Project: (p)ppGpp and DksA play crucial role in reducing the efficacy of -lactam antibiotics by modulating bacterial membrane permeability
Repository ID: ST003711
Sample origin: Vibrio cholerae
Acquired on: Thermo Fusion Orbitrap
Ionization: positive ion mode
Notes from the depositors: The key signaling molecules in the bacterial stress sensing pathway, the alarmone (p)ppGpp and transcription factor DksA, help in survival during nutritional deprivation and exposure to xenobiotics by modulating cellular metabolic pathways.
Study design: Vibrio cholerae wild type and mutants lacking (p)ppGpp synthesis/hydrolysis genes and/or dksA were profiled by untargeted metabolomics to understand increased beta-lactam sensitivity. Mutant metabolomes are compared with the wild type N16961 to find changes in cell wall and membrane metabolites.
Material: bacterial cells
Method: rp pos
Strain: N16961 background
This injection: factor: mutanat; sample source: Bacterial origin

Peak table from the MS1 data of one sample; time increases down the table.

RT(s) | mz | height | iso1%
433 | 203.107 | 4.5e3 | -
433 | 110.105 | 3.6e3 | -
433 | 175.112 | 3.4e3 | -
433 | 215.128 | 3.3e3 | -
435 | 120.981 | 1.5e4 | -
435 | 235.094 | 9.2e3 | -
435 | 306.243 | 5.4e3 | -
435 | 144.948 | 3.2e3 | -
437 | 279.170 | 1.5e4 | -
437 | 205.122 | 6.4e3 | -
437 | 81.017 | 5.1e3 | -
437 | 131.961 | 4.1e3 | -
437 | 320.288 | 3.7e3 | -
439 | 593.844 | 1.1e4 | -
439 | 172.141 | 4.7e3 | -
439 | 179.105 | 4.2e3 | -
441 | 148.976 | 2.1e4 | -
441 | 185.081 | 1.0e4 | -
441 | 491.320 | 8.9e3 | -
441 | 396.231 | 7.9e3 | -
441 | 243.232 | 4.6e3 | -
441 | 165.164 | 3.9e3 | -
442 | 215.143 | 7.5e3 | -
442 | 142.949 | 6.1e3 | -
442 | 185.190 | 5.9e3 | -
442 | 239.076 | 5.2e3 | -
442 | 201.112 | 4.7e3 | -
442 | 235.190 | 4.6e3 | -
442 | 308.862 | 3.8e3 | -
444 | 129.091 | 2.0e4 | -
444 | 128.107 | 5.6e3 | -
444 | 151.075 | 5.5e3 | -
444 | 271.169 | 5.0e3 | -
444 | 365.105 | 4.1e3 | -
446 | 167.107 | 1.5e4 | -
446 | 330.239 | 1.1e4 | -
446 | 206.067 | 5.6e3 | -
446 | 195.064 | 5.4e3 | -
446 | 219.028 | 5.2e3 | -
446 | 118.094 | 5.0e3 | -
446 | 139.050 | 4.8e3 | -
446 | 168.008 | 4.7e3 | -
446 | 178.036 | 3.6e3 | -
448 | 217.107 | 2.7e4 | -
448 | 118.069 | 8.7e3 | -
448 | 217.867 | 4.8e3 | -
448 | 139.139 | 4.2e3 | -
449 | 227.201 | 1.7e4 | -
449 | 265.105 | 7.7e3 | -
449 | 217.047 | 6.6e3 | -
449 | 279.120 | 6.4e3 | -
449 | 153.007 | 5.4e3 | -
449 | 213.112 | 5.0e3 | -
449 | 520.139 | 4.6e3 | -
449 | 251.201 | 4.2e3 | -
449 | 594.158 | 4.1e3 | -
449 | 242.220 | 3.8e3 | -
451 | 155.030 | 2.8e4 | -
451 | 213.073 | 1.5e4 | -
451 | 205.086 | 1.1e4 | -
451 | 182.081 | 8.1e3 | -
451 | 112.084 | 4.2e3 | -
451 | 159.138 | 4.1e3 | -
451 | 144.102 | 3.5e3 | -
453 | 496.274 | 2.1e4 | -
453 | 615.637 | 1.4e4 | 106
453 | 667.722 | 8.4e3 | -
453 | 113.019 | 6.7e3 | -
453 | 136.076 | 5.8e3 | -
453 | 247.206 | 3.9e3 | -
453 | 159.113 | 3.7e3 | -
453 | 231.159 | 3.1e3 | -
455 | 169.086 | 1.0e4 | -
455 | 191.068 | 8.0e3 | -
455 | 225.111 | 5.1e3 | -
455 | 165.127 | 4.9e3 | -
455 | 243.196 | 4.4e3 | -
455 | 123.092 | 3.7e3 | -
456 | 141.014 | 1.6e4 | -
456 | 360.213 | 1.1e4 | -
456 | 342.239 | 1.0e4 | -
456 | 157.086 | 9.0e3 | -
456 | 250.903 | 7.2e3 | -
456 | 311.256 | 5.8e3 | -
456 | 125.133 | 4.9e3 | -
456 | 355.282 | 4.3e3 | -
456 | 387.096 | 4.2e3 | -
458 | 153.091 | 2.0e4 | -
458 | 247.227 | 8.0e3 | -
458 | 175.073 | 7.3e3 | -
458 | 227.164 | 6.3e3 | -
458 | 199.097 | 4.2e3 | -
458 | 118.050 | 4.1e3 | -
460 | 205.086 | 1.4e4 | -
460 | 262.074 | 8.7e3 | -
460 | 348.160 | 6.4e3 | -
460 | 453.578 | 6.3e3 | -
460 | 153.007 | 6.0e3 | -
460 | 179.068 | 5.0e3 | -
460 | 165.925 | 4.9e3 | -
